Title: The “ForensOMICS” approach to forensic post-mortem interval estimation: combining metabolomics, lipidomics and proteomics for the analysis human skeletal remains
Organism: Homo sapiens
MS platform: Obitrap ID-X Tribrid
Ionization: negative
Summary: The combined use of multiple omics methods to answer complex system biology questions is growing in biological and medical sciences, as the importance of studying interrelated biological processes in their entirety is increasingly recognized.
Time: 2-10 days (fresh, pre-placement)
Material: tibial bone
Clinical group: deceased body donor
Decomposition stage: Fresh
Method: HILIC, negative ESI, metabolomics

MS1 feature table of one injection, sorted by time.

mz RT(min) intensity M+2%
617.352 8.36 1.1e5 -
981.600 8.36 7.5e4 -
416.282 8.36 7.4e4 -
536.197 8.36 4.8e4 -
1195.592 8.36 4.5e4 -
697.408 8.36 4.2e4 -
740.602 8.36 3.7e4 -
983.603 8.36 3.7e4 -
1117.575 8.36 3.5e4 -
969.634 8.36 3.3e4 -
686.426 8.36 1.1e5 -
791.629 8.36 1.0e5 -
1127.605 8.36 9.9e4 13
689.392 8.36 7.2e4 -
1121.588 8.36 6.9e4 23
1049.588 8.36 6.1e4 47
907.621 8.36 5.9e4 -
931.612 8.36 4.0e4 -
677.490 8.36 3.9e4 -
592.529 8.36 3.5e4 -
873.653 8.36 3.4e4 -
495.360 8.36 3.2e4 -
731.524 8.36 3.1e4 -
757.461 8.36 2.9e4 -
979.655 8.37 6.4e4 -
535.384 8.37 4.9e4 -
925.597 8.37 3.2e4 -
982.604 8.38 4.9e4 -
987.620 8.38 3.9e4 -
1033.602 8.40 1.1e5 20
455.248 8.40 7.1e4 -
452.311 8.40 5.2e4 -
715.573 8.40 4.9e4 -
790.403 8.40 4.7e4 -
377.299 8.40 3.9e4 -
477.342 8.40 3.7e4 -
811.493 8.40 2.9e4 -
959.597 8.41 8.7e4 -
769.615 8.41 8.3e4 -
1027.585 8.41 7.5e4 17
1101.589 8.41 5.5e4 -
1095.572 8.41 4.8e4 -
955.585 8.41 4.1e4 -
543.440 8.41 3.4e4 -
881.605 8.41 3.1e4 -
1169.577 8.41 3.0e4 -
1163.559 8.41 2.9e4 -
819.612 8.42 1.2e5 57
887.599 8.42 6.1e4 52
881.669 8.42 3.9e4 -
737.591 8.43 1.1e5 -
655.494 8.43 8.4e4 -
767.604 8.43 6.8e4 -
822.611 8.43 6.6e4 -
844.631 8.43 4.1e4 -
802.585 8.43 4.0e4 -
700.444 8.43 3.8e4 -
690.390 8.43 3.6e4 -
612.388 8.43 3.2e4 -
688.390 8.44 1.3e5 -
733.438 8.44 5.9e4 -
644.379 8.44 5.0e4 -
739.534 8.44 4.7e4 -
637.503 8.44 3.9e4 -
700.410 8.44 3.2e4 -
1023.573 8.44 3.2e4 -
863.621 8.44 3.0e4 -
799.586 8.44 3.0e4 -
969.699 8.44 2.9e4 -
734.584 8.44 2.9e4 -
759.574 8.45 8.1e4 -
831.595 8.45 6.9e4 -
628.477 8.45 3.3e4 -
809.613 8.46 1.2e5 -
744.552 8.46 4.1e4 -
588.510 8.47 6.6e4 39
568.528 8.48 1.1e5 -
658.485 8.48 4.0e4 -
925.596 8.48 3.8e4 -
899.581 8.48 3.3e4 -
757.558 8.49 4.5e4 -
615.529 8.49 3.2e4 -
857.609 8.50 1.2e5 18
676.392 8.50 4.3e4 -
714.840 8.50 3.2e4 -
627.474 8.51 7.8e4 -
629.472 8.51 3.9e4 -
825.594 8.51 3.4e4 -
601.376 8.51 3.0e4 -
1034.731 8.52 9.1e4 29
760.574 8.52 5.2e4 -
813.607 8.52 4.7e4 -
812.571 8.52 4.1e4 -
421.278 8.52 3.8e4 -
411.268 8.52 3.5e4 -
733.551 8.53 1.0e5 47
1002.704 8.53 3.2e4 56
643.374 8.54 7.9e4 -
584.516 8.54 5.8e4 -
829.595 8.54 3.6e4 -
746.590 8.54 3.0e4 -
839.622 8.55 1.3e5 -
832.659 8.55 1.2e5 -
680.509 8.55 1.1e5 -
578.866 8.55 6.3e4 -
939.706 8.56 9.7e4 -
438.872 8.56 3.3e4 -
724.870 8.56 3.3e4 -
797.398 8.56 3.1e4 -
1005.716 8.56 3.1e4 -
445.258 8.57 9.5e4 -
718.853 8.57 6.3e4 -
527.288 8.57 5.0e4 -
1008.720 8.57 3.6e4 -
740.497 8.57 3.5e4 -
834.655 8.57 3.1e4 -
564.533 8.58 1.0e5 -
741.565 8.58 5.6e4 -
488.891 8.58 3.5e4 -
959.752 8.58 3.1e4 -
718.563 8.58 2.9e4 -
868.605 8.58 2.9e4 -
704.545 8.59 9.2e4 -
663.518 8.59 8.9e4 -
519.388 8.59 8.4e4 -
1176.080 8.59 7.4e4 -
646.458 8.59 6.2e4 -
623.516 8.59 5.8e4 -
1166.051 8.59 5.4e4 50
654.565 8.59 4.8e4 -
706.528 8.59 4.4e4 -
599.327 8.59 4.2e4 -
464.877 8.59 3.8e4 -
858.716 8.59 3.6e4 -
937.626 8.59 3.5e4 -
611.381 8.59 3.3e4 -
717.566 8.59 3.0e4 -
746.514 8.59 3.0e4 -
530.865 8.59 3.0e4 -
494.834 8.59 2.9e4 -
841.472 8.59 2.9e4 -
852.653 8.60 1.1e5 21
776.605 8.60 5.2e4 -
777.620 8.60 3.1e4 -
644.849 8.61 9.2e4 -
570.337 8.61 6.2e4 -
940.710 8.61 6.2e4 -
676.516 8.61 6.1e4 -
767.579 8.61 5.6e4 -
644.460 8.61 5.1e4 -
842.624 8.61 2.9e4 -
925.657 8.61 7.4e4 -
712.836 8.61 6.2e4 -
469.127 8.61 3.7e4 -
943.671 8.62 8.0e4 -
656.883 8.62 5.0e4 -
780.823 8.62 4.3e4 -
1033.711 8.62 3.2e4 -
826.638 8.64 1.0e5 22
856.612 8.64 3.8e4 -
966.727 8.65 1.3e5 -
979.629 8.65 1.0e5 -
973.612 8.65 4.4e4 -
944.675 8.65 4.1e4 -
952.744 8.65 3.7e4 -
430.926 8.65 2.9e4 -
849.666 8.66 7.2e4 -
811.568 8.66 6.4e4 -
1047.618 8.66 5.2e4 -
674.394 8.66 3.5e4 -
981.719 8.66 3.5e4 -
1041.600 8.66 3.3e4 -
855.608 8.67 7.8e4 -
750.532 8.67 7.2e4 -
730.558 8.67 3.7e4 -
1168.746 8.67 3.6e4 99
777.551 8.67 3.3e4 -
901.616 8.67 3.0e4 -
776.548 8.67 3.0e4 -
833.564 8.67 2.9e4 -
967.733 8.68 6.2e4 -
882.627 8.68 3.3e4 -
937.692 8.68 2.9e4 -
668.464 8.69 5.2e4 -
695.483 8.69 4.9e4 -
816.609 8.69 3.7e4 -
1018.721 8.69 3.4e4 -
675.566 8.69 3.3e4 -
1021.602 8.69 3.2e4 -
869.672 8.70 7.0e4 -
891.653 8.70 6.7e4 -
690.593 8.70 4.8e4 -
947.599 8.70 3.2e4 -
953.615 8.71 8.5e4 -
1083.573 8.71 3.2e4 -
756.575 8.71 2.9e4 -
758.613 8.72 3.8e4 -
873.665 8.72 3.1e4 -
679.561 8.73 1.5e5 23
705.576 8.73 9.6e4 -
